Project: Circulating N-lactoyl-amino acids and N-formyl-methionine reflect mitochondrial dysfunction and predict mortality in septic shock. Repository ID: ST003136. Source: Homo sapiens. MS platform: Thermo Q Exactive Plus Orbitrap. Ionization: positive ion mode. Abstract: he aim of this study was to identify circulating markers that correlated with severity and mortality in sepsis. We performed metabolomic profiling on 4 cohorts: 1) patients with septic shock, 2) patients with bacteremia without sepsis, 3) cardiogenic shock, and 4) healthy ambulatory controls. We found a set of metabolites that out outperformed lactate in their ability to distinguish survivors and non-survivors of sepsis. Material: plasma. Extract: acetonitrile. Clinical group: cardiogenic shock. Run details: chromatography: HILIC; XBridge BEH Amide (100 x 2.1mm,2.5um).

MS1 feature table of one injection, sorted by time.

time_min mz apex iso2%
4.28 154.084 4.3e4 -
4.28 835.913 4.0e4 -
4.28 150.077 3.7e4 -
4.28 366.187 3.4e4 -
4.28 917.757 3.3e4 -
4.28 88.870 2.8e4 -
4.30 777.860 5.1e5 -
4.30 246.090 4.6e5 -
4.30 115.087 4.4e5 -
4.30 640.368 2.3e5 -
4.30 187.057 1.2e5 -
4.30 90.055 6.1e4 -
4.30 88.319 4.7e4 -
4.30 103.050 4.6e4 -
4.30 444.136 4.0e4 -
4.30 915.759 3.9e4 -
4.30 873.775 3.6e4 -
4.32 618.384 1.8e5 -
4.32 253.128 1.2e5 -
4.32 240.084 1.2e5 -
4.32 283.032 1.2e5 -
4.32 245.077 1.1e5 -
4.32 270.154 9.9e4 -
4.32 223.107 6.5e4 -
4.32 277.104 5.7e4 -
4.32 192.102 5.3e4 -
4.32 200.092 5.1e4 -
4.32 638.353 4.8e4 -
4.32 209.056 4.5e4 -
4.32 164.074 3.7e4 -
4.32 430.121 3.2e4 -
4.35 276.180 4.3e5 -
4.35 263.139 3.6e5 -
4.35 289.040 1.8e5 -
4.35 473.063 1.4e5 -
4.35 594.276 9.0e4 -
4.35 495.045 7.5e4 -
4.35 147.047 6.0e4 -
4.35 606.348 5.9e4 -
4.35 162.022 5.5e4 -
4.35 160.043 5.4e4 -
4.35 189.123 4.8e4 -
4.35 96.081 4.4e4 -
4.35 168.077 4.1e4 -
4.37 202.118 6.5e5 -
4.37 413.017 2.6e5 -
4.37 258.074 2.0e5 -
4.37 159.113 2.0e5 -
4.37 434.999 1.1e5 -
4.37 264.082 9.5e4 -
4.37 682.378 3.6e4 -
4.37 286.107 3.4e4 -
4.37 428.991 3.0e4 -
4.37 244.968 2.9e4 -
4.37 184.097 2.8e4 -
4.37 450.973 2.7e4 -
4.37 215.064 2.7e4 -
4.39 246.108 5.2e5 -
4.39 209.102 1.0e5 -
4.39 344.911 8.4e4 -
4.39 616.368 8.3e4 -
4.39 492.958 5.9e4 -
4.39 268.090 5.5e4 -
4.39 214.064 3.8e4 -
4.39 381.105 3.1e4 -
4.41 100.076 2.5e5 -
4.41 152.069 1.6e5 -
4.41 160.097 7.6e4 -
4.43 283.122 6.7e5 -
4.43 80.049 5.4e5 -
4.43 243.074 3.3e5 -
4.43 449.134 2.7e5 -
4.43 228.994 2.5e5 -
4.43 165.013 2.2e5 -
4.43 171.113 1.7e5 -
4.43 382.070 1.2e5 -
4.43 265.056 9.8e4 -
4.43 440.029 7.6e4 -
4.43 321.181 6.3e4 -
4.43 175.086 5.9e4 -
4.43 507.213 5.6e4 -
4.43 301.118 5.6e4 -
4.43 237.087 5.5e4 -
4.43 346.908 5.2e4 -
4.43 210.079 4.4e4 -
4.43 178.035 3.8e4 -
4.43 279.134 3.5e4 -
4.43 165.051 3.0e4 -
4.43 604.332 2.9e4 -
4.43 368.192 2.8e4 -
4.45 221.045 2.0e5 -
4.45 234.024 1.8e5 -
4.45 199.063 1.7e5 -
4.45 518.170 8.8e4 -
4.45 329.142 8.4e4 -
4.45 156.065 7.3e4 -
4.45 291.983 7.1e4 -
4.45 188.128 6.5e4 -
4.45 236.021 6.4e4 -
4.45 115.075 5.6e4 -
4.45 127.050 5.2e4 -
4.45 164.071 4.6e4 -
4.45 82.065 4.4e4 -
4.45 418.047 3.9e4 -
4.45 195.121 3.3e4 -
4.45 495.236 2.9e4 -
4.47 148.097 6.3e5 -
4.47 172.097 2.2e5 -
4.47 174.050 8.8e4 -
4.47 182.081 6.2e4 -
4.47 293.980 4.8e4 -
4.47 192.040 4.1e4 -
4.47 808.581 3.5e4 -
4.47 97.065 3.3e4 -
4.47 578.301 2.9e4 -
4.49 88.076 7.1e5 -
4.49 175.057 6.9e5 -
4.49 80.948 5.1e5 -
4.49 186.112 3.0e5 -
4.49 82.945 2.0e5 -
4.49 206.040 1.8e5 -
4.49 592.368 1.5e5 -
4.49 243.010 1.2e5 -
4.49 198.974 9.4e4 -
4.49 449.183 8.5e4 -
4.49 353.191 7.9e4 -
4.49 192.123 6.8e4 -
4.49 295.086 5.9e4 -
4.49 585.270 5.8e4 -
4.49 192.102 5.2e4 -
4.49 162.112 4.7e4 -
4.49 89.035 4.0e4 -
4.49 120.066 3.8e4 -
4.49 583.253 3.5e4 -
4.49 221.111 2.8e4 -
4.51 204.087 3.6e5 -
4.51 129.102 1.9e5 -
4.51 184.058 1.7e5 -
4.51 186.076 1.5e5 -
4.51 138.055 1.4e5 -
4.51 162.076 1.3e5 -
4.51 302.037 4.1e4 -
4.51 151.084 3.3e4 -
4.51 98.919 3.0e4 -
4.53 146.081 8.4e5 -
4.53 168.063 6.4e5 -
4.53 260.053 3.2e5 -
4.53 128.070 1.4e5 -
4.53 120.102 1.1e5 -
4.53 187.058 9.6e4 -
4.53 90.055 8.3e4 -
4.53 230.139 7.3e4 -
4.53 121.040 6.5e4 -
4.53 441.186 5.2e4 -
4.53 147.022 3.3e4 -
4.53 117.102 3.1e4 -
4.55 114.055 8.2e5 -
4.55 162.014 6.3e5 -
4.55 132.066 5.3e5 -
4.55 148.042 4.3e5 -
4.55 154.047 3.0e5 -
4.55 166.109 2.9e5 -
4.55 144.048 2.2e5 -
4.55 144.066 1.7e5 -
4.55 243.139 1.3e5 -
4.55 151.055 1.0e5 -
4.55 477.212 8.8e4 -
4.55 217.118 8.6e4 -
4.55 99.066 8.3e4 -
4.55 72.044 7.5e4 -
4.55 219.972 7.5e4 -
4.55 126.055 6.8e4 -
4.55 433.070 6.3e4 -
4.55 495.154 5.3e4 -
4.55 176.029 5.0e4 -
4.55 116.082 4.9e4 -
4.55 147.076 4.2e4 -
4.55 177.987 3.7e4 -
4.55 142.122 3.3e4 -
4.57 222.097 8.4e5 4
4.57 102.055 6.4e5 -
4.57 122.071 6.3e5 -
4.57 246.095 4.7e5 -
4.57 114.091 4.5e5 -
4.57 228.117 3.7e5 -
4.57 85.028 3.3e5 -
4.57 200.128 3.0e5 -
4.57 262.038 2.8e5 -
4.57 102.037 2.7e5 -
4.57 251.981 2.6e5 -
4.57 87.026 2.3e5 -
4.57 359.124 2.2e5 -
4.57 151.058 2.1e5 -
4.57 157.061 2.0e5 -
4.57 430.161 1.8e5 -
4.57 306.001 1.7e5 -
4.57 163.053 1.4e5 -
4.57 224.113 1.3e5 -
4.57 242.124 1.1e5 -
4.57 166.975 1.1e5 -
